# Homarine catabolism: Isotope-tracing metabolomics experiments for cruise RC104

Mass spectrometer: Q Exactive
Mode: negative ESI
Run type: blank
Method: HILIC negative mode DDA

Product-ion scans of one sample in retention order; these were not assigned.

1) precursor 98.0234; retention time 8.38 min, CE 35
62.0478, 0.035
77.9908, 0.041
79.0239, 0.046
95.9789, 0.047
98.0235, 1.000

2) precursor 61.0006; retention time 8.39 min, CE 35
60.9919, 1.000

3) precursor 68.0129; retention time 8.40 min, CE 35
50.0024, 0.344
52.9311, 0.009
64.0871, 0.011
65.9974, 0.029
68.0129, 1.000

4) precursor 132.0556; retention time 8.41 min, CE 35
50.0024, 0.031
64.0181, 0.064
65.0133, 0.141
67.0289, 0.701
74.9926, 0.098
77.0133, 0.048
81.0446, 0.247
90.0337, 0.038
91.0289, 1.000
93.0002, 0.049
105.0446, 0.331
115.8369, 0.026
132.0557, 0.762

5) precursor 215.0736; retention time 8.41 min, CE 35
65.9570, 0.118
66.9648, 0.207
92.0493, 0.028
93.0526, 0.035
132.9832, 0.033
138.0384, 0.037
142.9964, 0.044
143.9998, 0.053
144.0080, 0.053
147.0998, 0.086
148.9608, 0.118
149.1155, 0.135
159.0104, 0.028
215.0736, 1.000

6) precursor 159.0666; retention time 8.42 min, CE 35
61.9871, 0.490
65.0133, 0.370
74.9926, 0.592
76.9901, 0.213
78.9176, 1.000
85.0283, 0.624
97.0282, 0.231
106.0399, 0.431
115.0753, 0.250
118.0399, 0.210
129.0182, 0.314
132.0556, 0.408
141.0183, 0.235
159.0666, 0.706

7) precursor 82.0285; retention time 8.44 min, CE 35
64.0180, 0.059
65.9973, 0.098
66.0086, 0.067
82.0286, 1.000

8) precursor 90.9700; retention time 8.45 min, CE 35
50.0024, 0.163
58.0185, 0.010
59.9661, 0.026
64.0180, 0.029
65.0133, 0.013
74.9253, 0.008
74.9895, 0.146
75.9610, 0.022
79.0105, 0.011
90.9701, 1.000

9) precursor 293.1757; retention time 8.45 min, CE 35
51.0795, 0.029
56.8959, 0.028
61.9872, 0.028
65.0986, 0.028
71.0126, 0.079
73.0284, 0.041
192.1150, 0.053
193.1591, 0.045
220.1465, 0.400
221.1542, 1.000
222.0954, 0.036
222.1068, 0.068
236.1050, 0.805
293.1771, 0.202

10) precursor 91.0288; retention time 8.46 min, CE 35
50.0024, 0.193
58.9140, 0.010
59.0126, 0.010
59.9661, 0.032
64.0056, 0.011
64.0181, 0.060
65.0133, 0.017
74.0347, 0.009
74.9895, 0.169
75.9610, 0.025
79.0390, 0.012
91.0289, 1.000

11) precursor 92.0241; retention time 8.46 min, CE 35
50.0024, 0.100
51.0057, 0.031
64.0181, 0.021
65.0133, 1.000
75.9892, 0.027
86.8762, 0.024
92.0242, 0.667

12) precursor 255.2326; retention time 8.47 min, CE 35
172.9762, 0.011
255.2328, 1.000

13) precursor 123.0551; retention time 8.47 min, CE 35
56.9946, 0.086
58.0286, 0.196
59.9840, 0.056
60.9919, 0.068
64.0181, 0.113
65.0133, 0.131
79.0289, 0.104
81.0445, 1.000
82.0285, 0.315
94.9797, 0.064
96.0442, 0.063
110.8917, 0.060
123.0552, 0.808

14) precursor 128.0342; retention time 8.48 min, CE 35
79.9561, 0.051
82.0284, 0.031
119.9343, 0.015
128.0342, 1.000

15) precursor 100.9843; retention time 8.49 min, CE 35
56.9946, 0.153
60.9920, 0.084
74.9925, 1.000
84.9500, 0.060

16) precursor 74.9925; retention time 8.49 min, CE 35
59.9661, 0.009
74.9926, 1.000

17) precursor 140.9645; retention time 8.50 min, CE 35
63.9612, 0.042
74.9926, 1.000
140.9644, 0.021

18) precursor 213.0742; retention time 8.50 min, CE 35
63.9612, 0.097
64.9690, 0.209
92.0493, 0.030
93.0527, 0.031
136.0427, 0.029
137.0462, 0.016
141.0005, 0.038
142.0041, 0.045
147.0998, 0.070
148.1121, 0.015
149.1155, 0.117
156.0115, 0.016
157.0153, 0.020
213.0780, 1.000

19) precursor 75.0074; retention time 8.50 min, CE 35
59.9660, 1.000

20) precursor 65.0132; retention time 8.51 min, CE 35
64.0055, 0.018
64.9691, 0.013
65.0133, 1.000

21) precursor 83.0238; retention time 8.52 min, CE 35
56.0003, 0.005
66.9581, 0.048
83.0239, 1.000

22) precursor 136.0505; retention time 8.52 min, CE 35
54.0672, 0.161
63.9611, 0.204
64.9944, 0.192
65.0133, 0.273
77.9642, 0.198
93.0334, 0.187
93.0447, 0.307
96.0316, 0.308
118.0398, 0.327
136.0511, 1.000

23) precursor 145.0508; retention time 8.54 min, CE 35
65.0133, 0.046
66.9012, 0.039
67.0145, 0.046
72.9516, 0.040
77.0133, 0.068
87.9949, 0.040
118.0399, 1.000
145.0509, 0.394

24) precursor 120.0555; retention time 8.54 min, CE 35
50.9787, 0.014
61.9871, 0.086
65.0133, 0.023
69.0105, 0.014
79.0288, 0.028
83.0404, 0.013
113.1051, 0.012
120.0556, 1.000

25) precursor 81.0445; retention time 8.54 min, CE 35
64.0180, 0.060
65.0133, 0.182
81.0446, 1.000

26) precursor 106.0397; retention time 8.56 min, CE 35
59.9953, 0.019
64.0180, 0.112
65.0133, 0.146
79.0289, 0.007
106.0399, 1.000

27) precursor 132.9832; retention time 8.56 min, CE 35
64.0180, 0.009
65.0133, 0.049
67.0289, 0.016
68.0241, 0.009
74.9897, 0.015
74.9925, 0.082
81.0446, 0.009
82.0398, 0.010
91.0289, 0.042
92.0240, 0.013
92.0322, 0.016
93.0001, 0.093
106.0398, 0.036
132.9833, 1.000

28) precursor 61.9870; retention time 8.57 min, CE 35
61.9871, 1.000
61.9951, 0.182

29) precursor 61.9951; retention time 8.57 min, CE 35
61.9871, 1.000
61.9951, 0.175

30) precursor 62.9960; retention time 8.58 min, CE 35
62.9961, 1.000

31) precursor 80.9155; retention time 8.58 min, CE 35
65.0133, 0.015
80.9156, 1.000

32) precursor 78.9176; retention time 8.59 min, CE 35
78.9176, 1.000
78.9656, 0.010

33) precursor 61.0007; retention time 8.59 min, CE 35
60.9919, 1.000

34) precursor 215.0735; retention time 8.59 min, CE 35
65.9570, 0.100
66.9649, 0.241
92.0494, 0.034
93.0528, 0.041
132.9832, 0.035
142.9965, 0.042
143.9998, 0.061
144.0081, 0.054
147.0999, 0.086
148.9609, 0.106
149.1156, 0.123
159.0110, 0.026
174.9404, 0.032
215.0737, 1.000

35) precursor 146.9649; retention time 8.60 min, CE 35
57.8886, 0.023
60.9967, 0.022
61.9871, 1.000
65.0132, 0.039
82.0399, 0.025
96.0963, 0.030
105.0446, 0.064
106.0398, 0.046
119.0235, 0.035
120.0556, 0.047

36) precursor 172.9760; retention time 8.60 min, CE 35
65.0133, 0.042
67.0289, 0.028
74.9925, 0.452
81.0444, 0.031
90.9701, 0.094
91.0289, 0.047
105.0445, 0.027
119.0239, 0.032
132.0557, 0.109
132.9832, 1.000
146.0349, 0.038
146.0713, 0.022
154.9464, 0.705
172.9760, 0.879

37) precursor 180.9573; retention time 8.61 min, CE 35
74.9926, 1.000
78.9177, 0.173
80.9156, 0.068
140.9646, 0.465
158.9752, 0.148
180.9572, 0.038

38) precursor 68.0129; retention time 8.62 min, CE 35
50.0024, 0.377
56.9566, 0.008
65.9973, 0.021
68.0130, 1.000

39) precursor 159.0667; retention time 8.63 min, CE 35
65.0133, 0.286
74.9926, 0.318
76.9902, 0.142
78.9177, 1.000
85.0283, 0.281
97.0283, 0.083
106.0399, 0.307
115.0754, 0.139
118.0400, 0.183
129.0182, 0.099
132.0557, 0.319
132.9831, 0.079
141.0183, 0.090
159.0666, 0.512

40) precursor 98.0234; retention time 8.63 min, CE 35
56.9415, 0.033
66.0085, 0.047
98.0235, 1.000

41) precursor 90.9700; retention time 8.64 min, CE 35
50.0024, 0.150
59.9661, 0.021
64.0180, 0.025
65.0132, 0.013
74.9896, 0.141
75.9610, 0.029
90.9701, 1.000

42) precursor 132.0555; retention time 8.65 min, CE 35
50.0024, 0.040
64.0180, 0.079
65.0133, 0.111
66.0774, 0.029
67.0290, 0.654
74.9926, 0.100
81.0446, 0.236
91.0290, 1.000
93.0000, 0.067
105.0447, 0.328
132.0557, 0.937

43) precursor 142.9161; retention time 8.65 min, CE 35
72.9537, 0.054
74.9925, 0.058
76.9901, 1.000
80.9155, 0.198
99.9245, 0.110
126.8885, 0.057

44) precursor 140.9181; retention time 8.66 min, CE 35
63.9613, 0.063
74.9926, 1.000
78.9176, 0.041

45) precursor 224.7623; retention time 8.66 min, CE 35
78.9176, 0.027
80.9156, 0.079
198.0779, 0.007
224.7623, 1.000

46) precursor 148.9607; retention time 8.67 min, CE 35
58.9058, 0.030
59.9305, 0.034
68.9120, 0.029
74.9926, 0.602
81.0445, 0.040
90.9324, 0.080
106.0397, 0.092
148.9609, 1.000

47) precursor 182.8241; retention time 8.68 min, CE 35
76.9901, 0.038
78.9177, 0.560
80.9156, 0.583
142.9623, 0.012
156.0557, 0.012
182.8242, 1.000

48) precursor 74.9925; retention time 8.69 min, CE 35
59.9661, 0.007
74.9926, 1.000

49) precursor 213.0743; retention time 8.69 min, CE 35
63.9612, 0.103
64.9690, 0.218
92.0493, 0.031
93.0527, 0.033
136.0427, 0.027
137.0464, 0.016
141.0006, 0.040
142.0041, 0.045
147.0998, 0.069
148.1122, 0.014
149.1155, 0.120
156.0116, 0.015
157.0154, 0.022
213.0780, 1.000

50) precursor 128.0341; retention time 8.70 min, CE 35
63.0576, 0.021
78.9378, 0.020
79.9560, 0.024
82.0287, 0.029
128.0343, 1.000

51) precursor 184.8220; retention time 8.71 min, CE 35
80.9156, 1.000
184.8222, 0.954

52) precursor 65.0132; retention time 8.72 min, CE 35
64.0055, 0.021
64.9690, 0.016
65.0133, 1.000

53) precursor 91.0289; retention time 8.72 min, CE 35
50.0024, 0.248
56.0108, 0.012
59.9660, 0.034
63.9244, 0.012
64.0181, 0.059
65.0133, 0.012
74.9895, 0.212
75.9610, 0.023
91.0289, 1.000

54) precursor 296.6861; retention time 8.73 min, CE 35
78.9176, 0.283
80.9156, 0.418
192.9719, 0.009
194.8990, 0.011
296.6865, 1.000

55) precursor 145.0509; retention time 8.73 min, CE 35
56.0248, 0.058
65.0133, 0.082
118.0399, 1.000
138.8590, 0.057
145.0509, 0.380

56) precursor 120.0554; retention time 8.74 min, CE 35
61.9871, 0.034
63.0682, 0.016
65.0132, 0.020
69.0588, 0.014
79.0288, 0.029
80.9155, 0.086
93.0080, 0.017
120.0556, 1.000

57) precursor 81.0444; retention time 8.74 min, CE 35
80.9156, 1.000

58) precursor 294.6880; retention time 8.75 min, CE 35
78.9176, 0.357
80.9156, 0.189
190.9743, 0.015
294.6884, 1.000

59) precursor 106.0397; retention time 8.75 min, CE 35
59.9954, 0.027
64.0180, 0.108
65.0133, 0.154
79.0290, 0.008
103.9190, 0.007
106.0398, 1.000

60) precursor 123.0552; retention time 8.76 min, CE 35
58.0285, 0.170
64.0180, 0.139
65.0132, 0.127
67.0289, 0.069
78.9405, 0.054
81.0445, 1.000
82.0286, 0.347
82.0396, 0.069
118.8941, 0.057
123.0553, 0.836

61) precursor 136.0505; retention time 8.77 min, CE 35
67.0290, 0.105
77.9643, 0.111
78.9176, 1.000
79.0324, 0.059
81.0646, 0.066
96.0317, 0.081
106.0397, 0.053
109.0394, 0.094
118.0400, 0.137
126.8661, 0.079
128.0052, 0.066
136.0508, 0.206

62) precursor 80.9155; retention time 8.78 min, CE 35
80.9156, 1.000

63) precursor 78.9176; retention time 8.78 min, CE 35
78.9176, 1.000

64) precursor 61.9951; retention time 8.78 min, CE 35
61.9871, 1.000
61.9951, 0.236

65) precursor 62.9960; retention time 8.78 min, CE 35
62.9961, 1.000

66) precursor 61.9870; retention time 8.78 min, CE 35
61.9871, 1.000
61.9951, 0.237

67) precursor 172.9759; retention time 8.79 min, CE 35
74.9926, 0.474
90.9701, 0.178
91.0289, 0.103
106.0399, 0.085
111.0803, 0.080
119.0242, 0.081
131.0351, 0.083
132.0556, 0.298
132.9833, 1.000
146.0349, 0.135
146.0714, 0.084
154.9465, 0.638
154.9582, 0.176
172.9761, 0.820

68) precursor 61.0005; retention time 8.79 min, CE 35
60.9919, 1.000

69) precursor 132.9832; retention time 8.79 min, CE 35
65.0133, 0.041
67.0289, 0.022
74.9896, 0.028
74.9925, 0.086
82.0398, 0.011
91.0291, 0.061
92.0324, 0.012
93.0001, 0.133
105.0449, 0.016
106.0398, 0.054
106.1462, 0.011
126.9033, 0.010
132.9832, 1.000

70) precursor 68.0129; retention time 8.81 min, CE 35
50.0024, 0.367
59.0227, 0.008
65.9973, 0.031
68.0130, 1.000

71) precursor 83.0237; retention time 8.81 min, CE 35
56.0003, 0.006
65.0133, 0.009
66.9580, 0.026
83.0238, 1.000

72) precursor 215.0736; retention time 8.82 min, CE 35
65.9570, 0.111
66.9648, 0.198
78.9176, 0.026
92.0493, 0.027
93.0526, 0.045
138.0385, 0.026
139.0419, 0.019
142.9963, 0.037
143.9998, 0.043
144.0080, 0.051
147.0999, 0.085
148.9607, 0.028
149.1156, 0.134
215.0736, 1.000

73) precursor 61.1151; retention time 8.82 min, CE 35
60.9919, 1.000

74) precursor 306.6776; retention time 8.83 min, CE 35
78.9177, 0.362
80.9156, 0.711
202.8203, 0.097
306.6779, 1.000

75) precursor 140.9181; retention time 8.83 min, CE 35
55.0263, 0.098
56.0016, 0.095
63.9612, 0.106
72.9308, 0.129
74.9926, 1.000
76.0912, 0.138
78.9176, 0.136
80.9156, 0.112
89.0751, 0.098

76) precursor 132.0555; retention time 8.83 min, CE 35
50.0025, 0.033
58.0839, 0.030
64.0181, 0.069
65.0133, 0.143
67.0289, 0.601
74.9925, 0.049
77.0133, 0.057
81.0447, 0.170
91.0289, 1.000
93.0001, 0.065
105.0446, 0.308
132.0556, 0.999

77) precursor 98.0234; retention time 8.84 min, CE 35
70.0285, 0.040
70.9389, 0.036
95.9789, 0.056
98.0235, 1.000

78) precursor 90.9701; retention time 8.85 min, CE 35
50.0024, 0.149
51.0707, 0.007
56.0725, 0.008
59.9661, 0.017
64.0181, 0.035
65.0133, 0.008
65.9721, 0.007
71.0859, 0.008
74.9896, 0.126
75.9610, 0.030
78.9598, 0.008
78.9964, 0.008
90.9702, 1.000

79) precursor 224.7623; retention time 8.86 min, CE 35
78.9177, 0.027
80.9156, 0.081
198.0777, 0.006
216.2720, 0.007
224.7625, 1.000

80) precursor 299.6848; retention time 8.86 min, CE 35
78.9176, 0.038
80.9156, 0.038
220.7664, 1.000
299.6849, 0.142

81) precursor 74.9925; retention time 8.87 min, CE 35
59.9661, 0.007
74.9926, 1.000

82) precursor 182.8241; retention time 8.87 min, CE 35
78.9177, 0.573
80.9156, 0.568
182.8242, 1.000

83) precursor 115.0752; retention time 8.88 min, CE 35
53.8966, 0.045
64.9505, 0.049
71.0126, 0.133
71.0489, 0.115
73.0394, 0.183
74.9926, 0.183
78.9413, 0.052
103.8592, 0.054
107.0981, 0.057
115.0753, 1.000

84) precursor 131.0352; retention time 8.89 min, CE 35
58.9549, 0.028
65.0133, 0.215
67.0289, 0.089
76.0635, 0.032
89.0133, 0.375
90.0085, 0.067
91.0289, 0.151
104.0238, 0.030
131.0352, 1.000

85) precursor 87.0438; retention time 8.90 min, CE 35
50.6977, 0.045
53.6637, 0.044
54.9532, 0.045
56.8280, 0.041
57.3477, 0.044
68.1342, 0.045
69.3287, 0.050
72.2658, 0.054
72.3036, 0.051
82.6671, 0.051
83.1664, 0.046
85.3605, 0.040
87.0439, 1.000

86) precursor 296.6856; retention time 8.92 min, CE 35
78.9176, 0.302
80.9156, 0.395
296.6866, 1.000

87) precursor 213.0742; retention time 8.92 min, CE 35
63.9612, 0.092
64.9690, 0.205
65.9684, 0.014
92.0493, 0.027
93.0527, 0.035
136.0427, 0.028
141.0005, 0.034
142.0042, 0.043
147.0998, 0.073
148.1121, 0.015
149.1155, 0.120
156.0116, 0.016
157.0153, 0.020
213.0780, 1.000

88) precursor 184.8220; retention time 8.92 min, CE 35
80.9156, 1.000
184.8222, 0.925

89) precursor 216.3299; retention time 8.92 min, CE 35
65.9571, 0.037
66.9649, 0.066
68.9639, 0.041
68.9691, 0.056
78.9177, 1.000
80.9156, 0.160
82.0398, 0.045
106.0399, 0.054
144.0081, 0.331
145.0114, 0.047
147.0667, 0.064
148.1125, 0.046
150.1191, 0.037
158.8442, 0.059

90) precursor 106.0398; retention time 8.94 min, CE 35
59.9953, 0.020
64.0180, 0.112
65.0133, 0.148
79.0289, 0.006
106.0399, 1.000

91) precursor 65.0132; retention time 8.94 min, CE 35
63.9611, 0.006
64.0054, 0.021
64.9691, 0.013
65.0133, 1.000
